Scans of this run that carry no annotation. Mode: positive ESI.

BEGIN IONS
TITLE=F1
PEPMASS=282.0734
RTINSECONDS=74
63.0623 6
111.0695 10
128.0494 6
130.8789 8
140.0567 8
150.0759 6
152.1359 8
154.0533 8
155.0604 6
165.1409 7
167.0676 7
179.0300 8
182.0518 100
183.0560 11
183.9685 10
184.0710 9
184.8566 5
184.9242 6
189.0917 6
194.0573 12
194.9508 6
195.0646 12
205.0227 6
209.0357 6
210.0170 5
210.0496 29
210.0851 31
210.1207 6
211.0777 7
211.1102 10
222.0391 5
234.0428 4
236.9317 9
238.0794 69
239.0859 17
282.0701 9
END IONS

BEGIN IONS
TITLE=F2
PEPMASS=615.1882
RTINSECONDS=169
146.0580 5
197.9573 4
272.0875 7
279.0909 6
301.0671 22
302.0663 4
302.1086 4
331.9268 5
335.1688 5
337.1016 100
337.1492 5
338.1069 33
338.1670 4
339.1075 4
339.1739 4
340.1180 12
340.3272 7
355.0492 5
356.0087 5
356.0550 5
372.0931 6
373.0607 5
375.0593 4
383.0122 5
391.1076 5
430.9869 5
439.0301 5
442.1511 4
510.1251 4
520.8847 5
562.2002 5
577.2740 4
589.1021 5
597.1531 7
599.1447 8
600.1618 5
END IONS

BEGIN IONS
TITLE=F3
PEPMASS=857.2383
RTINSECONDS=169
104.0924 3
116.0328 3
206.9801 3
226.0126 3
279.0803 3
293.1749 4
301.0702 100
301.3753 2
302.0712 26
303.0667 18
304.0119 4
304.0604 5
319.0819 4
322.0776 3
337.0931 3
341.0684 3
372.0203 2
373.0677 2
421.2211 2
565.0931 2
575.1363 2
576.1252 3
579.1522 5
581.1347 3
582.1798 2
606.1293 3
615.1035 5
631.1301 3
659.0997 4
677.0616 2
735.0183 2
759.6232 3
819.5807 2
820.5370 3
840.1840 2
855.3652 3
END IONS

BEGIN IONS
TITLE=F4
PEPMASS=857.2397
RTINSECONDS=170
92.0658 6
219.0426 8
226.0202 6
267.1065 7
279.0848 13
281.1427 9
300.9141 9
301.0699 100
302.0738 9
303.0663 18
323.0539 14
327.1309 8
339.0190 5
343.1050 5
368.9782 6
408.8091 8
411.0186 6
417.0657 8
507.0630 6
522.9280 6
540.9081 6
550.8982 7
550.9822 5
578.2006 8
579.1605 10
601.0255 5
623.0065 6
673.8633 8
675.1540 6
693.0231 7
742.8422 7
764.7649 7
766.6956 9
771.9445 7
801.0039 7
829.1457 6
END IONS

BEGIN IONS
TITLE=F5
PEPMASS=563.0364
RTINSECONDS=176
138.9835 2
156.0031 4
190.0523 2
199.9505 3
242.0877 2
271.0279 3
273.0258 3
288.7361 2
291.1176 3
293.0108 100
293.1337 2
293.2186 3
294.0130 15
295.0042 12
295.1101 4
295.1519 2
296.0103 2
308.9777 3
310.9656 2
311.0268 4
313.0152 4
342.9760 2
344.9954 8
348.9881 2
363.0119 5
END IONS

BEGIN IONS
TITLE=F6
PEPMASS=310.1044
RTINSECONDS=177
44.9765 6
78.8798 6
101.0139 8
111.0442 5
146.0313 6
155.0553 6
167.8996 5
181.0838 13
181.9516 6
182.0520 34
183.0586 14
194.0540 8
195.0005 5
196.0569 6
208.0652 6
210.0475 38
210.0847 31
211.0482 9
215.9670 5
216.0079 6
222.0478 7
222.0715 5
232.9885 7
235.9697 7
236.0715 5
237.9423 5
238.0798 100
239.0826 16
240.0875 6
250.0050 6
254.0787 5
271.9971 13
282.0683 17
283.0932 5
290.0049 5
310.1066 8
END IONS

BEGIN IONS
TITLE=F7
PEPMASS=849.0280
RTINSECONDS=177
222.9165 6
231.7945 6
271.0254 9
283.1057 6
293.0084 23
294.0098 5
308.9844 100
309.1609 5
309.9836 15
310.7167 7
310.9782 24
311.0148 11
311.1139 6
311.9810 6
314.0932 5
314.9901 18
315.9950 5
464.9071 6
485.1167 7
487.4883 5
579.0034 9
579.5153 9
579.9973 7
589.9749 5
597.0136 6
598.0195 10
598.9799 6
599.0311 5
600.9763 6
618.9929 9
620.9932 5
637.0150 5
637.0512 5
670.8165 7
704.9312 6
807.9875 7
END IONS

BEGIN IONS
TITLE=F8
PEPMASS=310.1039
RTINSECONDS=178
52.0722 5
62.0871 6
116.8866 4
142.8418 5
150.8780 4
154.0499 6
167.0649 4
181.0571 5
182.0531 54
182.0853 7
183.0638 6
183.0924 5
190.0084 6
193.0760 4
194.0528 9
197.9484 6
210.0488 59
210.0852 69
210.1263 5
211.0535 4
211.0869 9
211.1476 5
220.0646 6
222.0419 5
223.0549 4
228.0602 5
237.0675 5
238.0811 100
239.0859 23
240.1214 4
254.0776 4
282.0727 57
283.0805 15
284.0732 4
288.0068 5
310.1039 36
END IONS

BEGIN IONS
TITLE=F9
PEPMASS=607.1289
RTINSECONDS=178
56.9554 4
173.2206 5
186.1670 4
228.1078 5
247.0617 4
251.0900 6
266.1585 3
277.2000 4
293.0123 14
311.0216 4
314.9929 10
333.0899 3
336.2137 5
336.8445 5
336.9430 5
337.0598 7
337.1020 100
338.1092 24
339.1058 10
339.1725 4
339.2531 4
340.0078 3
340.1177 4
369.9867 4
382.9612 5
387.0410 5
389.9836 4
424.9003 3
436.9785 3
462.9890 4
471.0824 4
474.1593 5
476.0397 4
546.8741 4
547.0414 4
565.0215 4
END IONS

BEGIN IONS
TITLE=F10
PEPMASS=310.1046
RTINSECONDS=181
93.0585 7
97.9366 8
128.9731 7
144.0728 7
155.1717 10
167.0058 6
167.0674 10
168.9278 8
169.0725 6
171.0012 7
173.0061 6
182.0524 100
183.0568 6
184.0639 10
189.9810 10
195.0607 14
201.0597 9
209.0413 7
210.0492 69
210.0848 69
211.0881 14
216.9702 9
222.0515 11
223.0709 7
228.2550 7
236.0626 6
238.0822 78
238.8938 7
239.0836 25
239.1120 7
254.0379 6
282.0727 61
282.1209 14
283.0734 17
284.0766 7
310.1026 17
END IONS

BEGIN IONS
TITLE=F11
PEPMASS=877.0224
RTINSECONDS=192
103.0522 3
116.0113 3
139.8355 2
173.0689 2
184.0681 3
214.8554 2
244.1737 2
266.0385 2
285.0189 3
292.9907 4
297.9521 3
306.9997 100
308.0023 23
308.9973 30
309.9969 11
310.9854 3
311.9864 3
321.7847 2
324.7834 2
325.0040 2
328.9795 3
432.8536 2
440.9391 2
517.9437 2
520.7206 2
525.9821 2
589.0771 2
591.0086 2
609.0142 3
610.0208 2
620.9734 3
649.1393 2
705.1106 2
713.0717 3
760.9924 2
875.0977 2
END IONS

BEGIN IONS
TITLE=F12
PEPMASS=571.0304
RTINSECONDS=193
92.0363 11
101.8750 10
108.0338 15
109.0359 10
125.0834 7
128.8873 9
130.0082 10
155.8063 7
156.0027 100
157.0083 17
157.9952 8
159.0063 6
187.8280 7
231.0476 8
231.0779 8
244.1240 8
283.1493 8
283.2229 11
285.0194 61
286.0189 9
287.0198 35
288.0101 10
288.1148 7
307.0047 9
337.1037 8
392.7758 6
398.9377 10
417.0451 7
450.9931 7
451.2084 8
456.9565 7
491.1997 8
491.9578 7
503.0287 7
504.9119 7
531.0503 7
END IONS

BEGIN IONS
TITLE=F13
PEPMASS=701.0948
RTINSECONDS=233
80.9307 2
108.9881 3
205.1363 3
221.0860 2
235.0289 3
239.2964 3
250.2369 3
260.9786 3
269.7243 2
271.9951 2
284.3009 2
332.0891 2
333.0593 49
333.1024 7
334.0615 9
334.1353 3
335.0569 4
354.9882 3
355.0426 100
356.0453 18
357.0439 9
358.0453 2
358.4124 2
385.0584 2
386.0536 3
391.0400 2
392.2083 2
394.2305 2
396.0679 4
408.0653 2
465.0182 4
659.1308 2
660.1041 3
681.0436 2
END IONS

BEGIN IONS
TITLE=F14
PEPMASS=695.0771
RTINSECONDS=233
205.2474 8
250.8820 10
311.0775 30
312.0772 9
333.0594 25
334.0683 12
349.0290 21
355.0493 9
367.0402 17
368.0362 11
383.1048 8
383.1476 9
385.0471 54
386.0453 18
388.0333 10
389.0417 9
389.2299 11
391.0518 12
403.0294 14
405.0552 8
426.9964 11
445.0139 9
456.1406 9
505.1616 8
511.0134 9
584.0411 8
620.9235 8
658.6851 9
658.9606 16
659.0989 100
660.1108 21
660.2368 12
661.0951 17
662.1008 7
663.1157 8
663.6891 8
END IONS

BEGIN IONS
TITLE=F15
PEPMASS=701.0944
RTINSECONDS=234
108.9342 4
173.8937 3
194.2463 4
209.0471 4
210.1638 4
211.2170 6
255.1128 5
311.0767 10
316.9109 4
332.7817 5
333.0598 87
334.0619 6
335.0556 7
340.1288 4
348.6837 3
349.0213 4
353.9484 4
354.9626 5
355.0422 100
355.1074 5
355.2211 5
356.0446 15
357.0410 8
358.0459 5
371.0313 4
381.3020 5
385.0778 5
393.2014 4
408.9737 4
431.0153 4
507.1254 3
593.0789 4
659.1040 4
660.1014 6
681.0860 6
682.0895 6
END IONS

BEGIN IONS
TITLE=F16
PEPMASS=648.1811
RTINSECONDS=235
172.1157 6
207.0972 7
240.3001 10
248.1723 6
250.8696 9
264.0935 10
278.8839 8
283.0055 6
286.9620 6
296.8826 6
298.9069 6
301.3003 7
313.3011 6
333.0602 100
333.2097 8
334.0657 12
335.0609 14
336.0623 11
336.1304 6
337.1019 56
338.1063 25
339.1124 11
355.0386 7
360.8975 6
370.7174 6
409.8948 9
425.0028 6
448.0555 6
455.1184 7
462.9334 7
465.0830 7
486.9838 9
509.1149 6
516.0637 6
552.9060 9
554.7585 6
END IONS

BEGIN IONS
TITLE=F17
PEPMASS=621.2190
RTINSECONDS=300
104.0375 8
123.0749 7
150.0563 9
161.0155 6
177.0484 9
180.0741 9
258.8156 8
262.9028 7
284.8511 10
286.0569 7
287.0732 7
294.7765 8
296.8073 9
309.1699 7
315.0029 7
322.1031 100
322.1807 7
323.1050 42
324.1032 6
332.9449 6
347.9750 7
348.8990 8
358.8909 8
387.8980 7
407.9211 8
407.9733 10
411.2320 7
414.7425 7
433.0688 9
452.8101 9
454.8555 7
469.7674 7
538.8847 7
539.9928 9
560.5887 8
576.8245 9
END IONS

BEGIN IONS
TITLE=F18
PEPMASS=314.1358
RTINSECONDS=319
77.0209 5
93.0527 3
97.9760 4
100.1128 3
101.0459 4
105.0208 15
137.0057 3
140.9851 3
149.0529 11
149.0813 5
150.0547 3
157.0620 4
159.1066 4
161.9502 4
162.1021 4
164.8140 4
179.0645 4
184.1057 35
185.1052 8
186.1155 4
197.0463 3
204.0673 3
212.1011 39
213.1035 8
214.1066 4
231.1322 4
252.0391 3
254.1295 3
267.9648 3
268.0936 100
268.7561 4
269.0982 20
270.0927 3
270.8164 3
286.1029 5
287.1237 4
END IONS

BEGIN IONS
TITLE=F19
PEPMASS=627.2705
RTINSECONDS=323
54.9240 4
68.0028 4
84.0874 3
107.1405 4
120.9732 3
127.9658 4
129.0566 3
164.9211 3
212.1006 3
217.1459 3
229.9821 4
232.1578 3
241.1019 3
259.0810 3
267.7792 4
268.0923 95
268.2120 3
269.0948 16
270.0954 5
285.0857 3
286.1020 9
297.3382 4
312.9316 3
313.1288 100
314.1346 42
315.1372 14
315.1780 3
317.3124 3
319.1513 3
326.9867 4
336.1183 7
404.0478 3
411.1311 4
489.6719 3
581.8767 4
591.9996 3
END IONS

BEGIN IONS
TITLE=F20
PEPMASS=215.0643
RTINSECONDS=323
47.0428 13
82.9663 16
84.9827 23
102.9937 15
112.9503 11
114.9708 17
123.8679 15
128.0471 15
129.0566 11
130.0613 13
156.0694 15
162.0767 12
168.0710 12
170.0692 15
172.0973 13
183.1011 14
184.0761 12
184.1058 70
185.1083 17
190.0439 12
190.0823 16
201.0484 15
205.0681 13
212.1013 100
END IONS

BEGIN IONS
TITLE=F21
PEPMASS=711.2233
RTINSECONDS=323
181.1775 2
222.0211 2
231.1775 2
268.0901 3
303.8867 2
314.1389 3
336.1180 33
337.1224 10
340.1874 2
360.9536 2
388.0692 6
398.0898 58
399.0894 16
400.0931 4
416.0470 3
416.1001 100
417.1053 24
418.1077 6
420.0905 4
420.8575 2
434.1076 3
439.1072 3
623.0606 2
711.2191 11
END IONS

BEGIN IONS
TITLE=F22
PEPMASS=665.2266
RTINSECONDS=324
103.8814 9
174.1507 6
227.0972 5
275.9206 6
292.0387 7
307.1912 7
317.8777 8
335.3612 7
336.1186 53
336.2938 7
337.1233 6
338.1256 6
339.3409 5
352.0936 100
353.1028 15
354.0838 18
356.2895 6
366.7322 6
374.2238 9
387.0644 7
392.4448 7
441.8705 6
448.0339 14
449.0372 6
460.7674 7
505.9770 6
526.0049 5
537.9759 8
538.9584 5
560.6968 6
561.3607 5
565.1349 7
568.0306 5
584.9882 8
637.0814 9
663.4182 5
END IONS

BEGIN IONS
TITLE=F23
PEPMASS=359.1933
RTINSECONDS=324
58.9229 6
81.0990 6
82.9319 5
105.0183 5
148.0660 4
149.0497 5
156.1762 4
178.1054 6
195.8287 5
197.1523 6
210.8935 4
212.0730 5
212.0997 9
235.8709 4
237.1120 5
240.0936 4
242.1062 5
245.0660 7
249.1785 6
258.0837 8
266.0742 6
268.0914 100
269.0918 12
270.1009 4
270.7149 5
270.8948 4
276.0851 16
286.1029 13
294.0983 7
314.0333 4
314.0862 6
316.0840 5
334.0944 8
342.0938 5
346.0901 4
357.1117 4
END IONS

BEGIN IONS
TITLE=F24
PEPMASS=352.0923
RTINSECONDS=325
115.0476 9
139.8403 9
141.0583 9
158.0252 11
159.1066 9
183.7959 9
184.1054 21
199.0074 14
212.1019 41
213.1107 10
225.0021 9
228.1109 12
240.0619 11
242.1094 10
258.0706 12
268.0928 100
268.1439 14
269.0959 18
276.0824 21
277.0876 10
281.0060 13
286.1067 23
288.0811 9
292.0796 15
292.1068 14
298.0669 9
300.0904 14
305.0766 9
310.0899 13
314.0828 13
316.0771 9
328.0985 21
334.0927 27
342.0710 9
342.1151 10
346.0865 12
END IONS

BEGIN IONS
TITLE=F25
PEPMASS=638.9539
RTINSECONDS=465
96.9143 8
117.0823 12
118.9050 8
162.0415 9
176.1319 9
196.8652 8
203.0918 7
212.0819 7
233.0707 7
254.8242 8
262.2466 14
280.2544 9
290.2414 10
296.9857 8
314.0020 7
329.0934 7
373.3365 8
380.7668 7
385.1783 8
394.7518 10
397.2993 8
401.3279 11
423.1284 8
426.6769 10
440.7686 8
466.3446 8
492.8096 7
500.4889 42
516.4525 7
517.8177 7
518.4938 100
519.4783 11
566.9516 8
625.5013 15
636.2846 7
637.2979 10
END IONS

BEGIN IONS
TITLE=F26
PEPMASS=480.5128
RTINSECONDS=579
80.9326 17
91.0556 17
93.0566 20
95.0716 22
119.8825 15
122.0669 16
124.9235 18
142.0803 15
159.0064 17
168.0246 14
169.0262 16
177.9225 15
184.8767 19
186.8839 24
187.0361 22
189.1518 19
192.0197 18
221.0331 19
242.2796 14
242.8370 15
253.0439 14
253.0881 14
253.9047 18
254.0402 19
255.9678 14
256.2640 20
266.8565 14
269.1508 14
284.1908 20
304.9726 15
337.1047 33
380.0650 21
417.3378 21
423.1937 24
464.2734 15
480.5121 100
END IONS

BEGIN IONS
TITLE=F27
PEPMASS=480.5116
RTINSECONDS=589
53.9280 6
100.0651 6
121.0498 5
134.9908 7
138.8991 4
156.1341 7
165.0080 7
168.0325 5
173.1709 9
184.8851 9
192.8469 4
196.8594 4
205.1080 4
228.0689 5
228.2281 5
229.2322 5
244.8404 4
256.2592 8
257.1075 7
257.2623 5
277.3424 5
281.0392 4
303.8868 4
304.1294 6
308.1362 4
326.3323 5
337.0982 10
338.0961 6
340.3488 13
361.1389 5
377.2989 6
443.3134 5
447.2774 5
449.2429 6
478.9240 5
480.5133 100
END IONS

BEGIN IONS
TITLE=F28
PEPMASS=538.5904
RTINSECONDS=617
101.0460 11
104.9948 12
119.0763 12
124.9323 14
150.0953 12
184.0170 12
191.1116 12
209.1190 21
251.0870 13
254.0503 12
254.2785 16
254.8145 13
254.8621 13
256.8240 11
267.0448 12
268.3034 22
281.2896 24
282.2370 12
282.2744 35
282.3189 20
284.2921 12
293.1304 11
299.2988 12
309.3134 12
315.1900 12
323.1521 15
338.3824 14
421.2271 14
437.1848 11
498.0657 14
499.3708 13
520.5665 11
530.0523 11
533.6785 11
536.5781 44
538.5876 100
END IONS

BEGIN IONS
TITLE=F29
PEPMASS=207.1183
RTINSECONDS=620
92.0334 10
93.0624 9
105.0295 8
107.0542 9
109.0277 11
124.0749 10
132.0620 8
137.8772 11
147.0687 8
148.0754 9
149.0620 12
149.0811 9
150.0586 100
160.0962 12
162.1249 7
163.0832 6
166.9648 9
END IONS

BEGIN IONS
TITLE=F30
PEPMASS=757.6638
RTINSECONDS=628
96.9144 17
142.8920 15
175.0257 16
221.1397 14
232.1159 15
237.1033 14
249.0659 15
256.8148 41
314.7754 24
316.7723 15
338.1196 14
358.1612 18
362.2774 14
370.7486 17
372.7391 26
374.7359 27
386.7086 14
399.7566 15
430.6977 44
432.6960 40
434.6883 76
484.8025 15
486.8846 15
488.6586 88
490.6525 100
543.6585 15
546.6146 30
546.7263 14
547.8005 15
548.6061 27
548.6802 14
561.6396 14
571.4907 14
634.3359 14
675.4491 15
685.2798 16
END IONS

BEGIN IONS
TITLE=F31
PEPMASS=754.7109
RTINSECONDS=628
97.0495 17
137.8353 13
151.0053 12
151.9963 13
178.8919 16
196.8556 12
218.7693 12
251.0211 18
254.8190 29
256.8160 16
289.1453 14
325.1208 12
343.0649 16
359.2304 16
368.3946 13
372.7335 19
376.7267 14
385.7483 14
428.6997 15
430.6939 62
431.7306 12
432.6937 42
434.6910 33
436.4558 13
436.6905 16
437.3450 15
485.6992 36
486.6569 47
487.4321 13
487.6917 26
488.6563 100
490.6509 85
491.6896 17
535.3152 12
544.6183 25
697.6154 13
END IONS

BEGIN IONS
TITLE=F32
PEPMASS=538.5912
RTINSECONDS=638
56.9676 9
80.9321 9
82.9304 8
87.9618 10
103.9993 9
138.8949 17
165.0085 10
184.8787 9
198.8537 10
212.0245 10
225.9699 9
249.1542 10
256.2632 15
256.8151 8
280.1211 8
281.2901 8
282.2744 20
282.3085 39
282.3468 11
283.3239 8
284.2778 9
285.1272 10
285.2904 8
286.3024 27
287.3073 10
365.0566 9
392.1666 8
418.3058 8
420.4104 9
424.4470 8
520.5746 28
521.5753 13
521.6031 9
536.5742 27
536.6103 20
538.5930 100
END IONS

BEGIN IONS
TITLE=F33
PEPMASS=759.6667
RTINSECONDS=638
111.0781 12
164.0981 12
195.1234 15
198.8537 11
256.8108 14
258.8100 21
308.9402 12
364.1722 13
371.1031 17
372.7377 24
380.9461 12
385.7528 13
397.8200 12
429.0858 15
434.7028 17
438.7394 11
486.6576 15
489.6820 17
490.6503 100
492.6967 15
494.6519 20
495.6787 11
496.6586 12
543.6570 15
544.6224 24
545.6598 21
546.6134 50
547.6551 24
547.7408 12
548.6108 57
550.6066 14
587.5527 21
598.4372 11
600.6323 11
602.5813 11
637.8413 13
END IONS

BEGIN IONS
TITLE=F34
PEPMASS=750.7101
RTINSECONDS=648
103.9929 13
154.9712 15
155.8882 11
189.0806 16
198.8615 15
254.8126 19
256.8199 23
258.8153 13
286.8340 13
312.7805 12
316.7677 15
347.8897 13
369.7764 20
370.7357 27
372.7329 16
373.2132 11
374.7276 36
375.1859 12
376.7288 30
391.2722 11
420.0382 12
425.7473 20
427.7494 25
429.7410 14
430.6916 100
431.7437 11
432.6942 66
434.6871 40
481.7026 29
483.7026 26
485.7000 19
485.8044 14
486.6552 14
488.6513 25
515.6934 11
748.4325 12
END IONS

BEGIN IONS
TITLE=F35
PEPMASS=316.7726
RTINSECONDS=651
80.9318 34
82.9303 40
109.0462 41
138.8966 20
141.0841 30
172.0763 41
173.0975 44
185.0888 29
198.9903 35
207.0712 40
211.1330 38
213.1089 40
214.0983 50
217.9932 49
231.1199 25
237.1057 32
251.1717 29
256.1143 100
256.8140 28
257.1155 18
258.7833 22
259.1448 35
269.1698 22
270.2668 38
272.1360 38
272.1718 26
273.1503 28
278.1389 40
279.1393 43
287.1065 24
314.2198 38
314.9955 29
315.0448 34
315.1768 60
END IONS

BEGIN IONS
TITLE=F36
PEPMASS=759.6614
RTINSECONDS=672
80.9326 19
155.8884 23
168.0333 18
176.1346 17
196.1379 16
196.8566 34
214.8353 16
229.0759 15
233.1679 18
254.8173 24
258.8123 15
290.9632 17
329.8512 15
357.1949 15
370.2625 20
372.7359 32
374.7346 15
376.7419 15
381.7916 15
388.7093 21
398.1880 20
416.0151 15
428.6990 25
430.6902 22
432.6943 39
434.6865 56
436.6846 38
443.7510 16
488.6531 100
490.6567 80
494.6546 26
544.6066 18
546.6171 51
548.6137 48
550.6016 54
599.7253 16
END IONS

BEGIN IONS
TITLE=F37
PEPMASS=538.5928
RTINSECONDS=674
80.9308 6
96.9084 5
97.0866 5
138.8945 6
147.0687 5
154.2026 6
158.9563 6
167.1113 5
197.0715 15
198.8532 6
207.1288 6
217.0905 5
222.2287 4
226.2145 7
242.8431 8
249.0751 6
258.8094 5
268.3035 8
269.3073 5
281.2851 5
282.2762 21
282.3113 13
283.2743 7
286.3065 22
287.1171 5
287.3094 5
305.9315 5
329.0428 5
351.1753 5
366.4052 7
367.1895 5
391.2096 5
391.4652 5
520.5790 19
536.6086 7
538.5936 100
END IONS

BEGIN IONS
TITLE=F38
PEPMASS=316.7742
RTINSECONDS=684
80.9382 51
82.9367 80
93.0582 64
122.0605 67
129.0614 60
138.8947 45
140.8957 43
140.9547 56
142.8943 61
149.0573 40
150.0906 61
167.0318 52
189.1083 49
196.8544 50
197.1025 57
199.0525 42
212.0995 49
213.1136 60
214.1105 42
231.0571 47
231.1145 75
233.0952 48
237.1095 53
249.1570 43
256.1139 51
258.1162 48
262.0884 39
263.1579 54
264.1456 69
278.1313 50
282.3042 55
287.1444 52
299.1446 66
302.1122 54
302.1381 100
315.2065 41
END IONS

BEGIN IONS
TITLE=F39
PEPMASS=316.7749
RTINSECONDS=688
70.9915 27
80.9325 63
82.9291 54
104.9973 47
105.0238 47
105.0604 42
109.0571 34
121.0525 47
140.8899 45
150.0544 48
185.0573 40
212.9897 22
213.1078 76
215.0983 38
227.1610 26
231.1052 44
237.1093 100
243.1352 48
245.1355 37
255.0567 37
256.1147 64
256.1659 30
277.1349 39
279.1374 37
284.1147 24
291.0963 43
296.1581 44
305.1195 34
314.1404 32
314.3694 20
315.1800 56
315.2123 22
END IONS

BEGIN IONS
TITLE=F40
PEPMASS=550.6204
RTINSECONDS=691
138.9016 11
140.8932 13
147.0061 9
162.9918 13
168.0275 10
176.0580 10
195.0008 11
196.8568 18
204.9545 12
227.1244 12
235.1359 10
256.8156 18
258.8163 13
259.2958 11
260.8088 9
266.1069 10
268.1245 10
282.2772 11
284.2846 11
286.2992 12
288.1657 10
293.1271 10
299.1168 14
308.1015 10
317.1554 10
335.1432 13
359.2113 9
372.9256 9
374.2550 9
376.1340 10
376.1648 13
418.2561 13
479.2202 11
511.2030 9
517.2931 11
550.6267 100
END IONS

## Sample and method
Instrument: maXis
Study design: Coral (Porites) samples were collected to allow 3D visualization of the coral metabolome.
Run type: pooled QC
Data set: 3D Coral Metabolomics
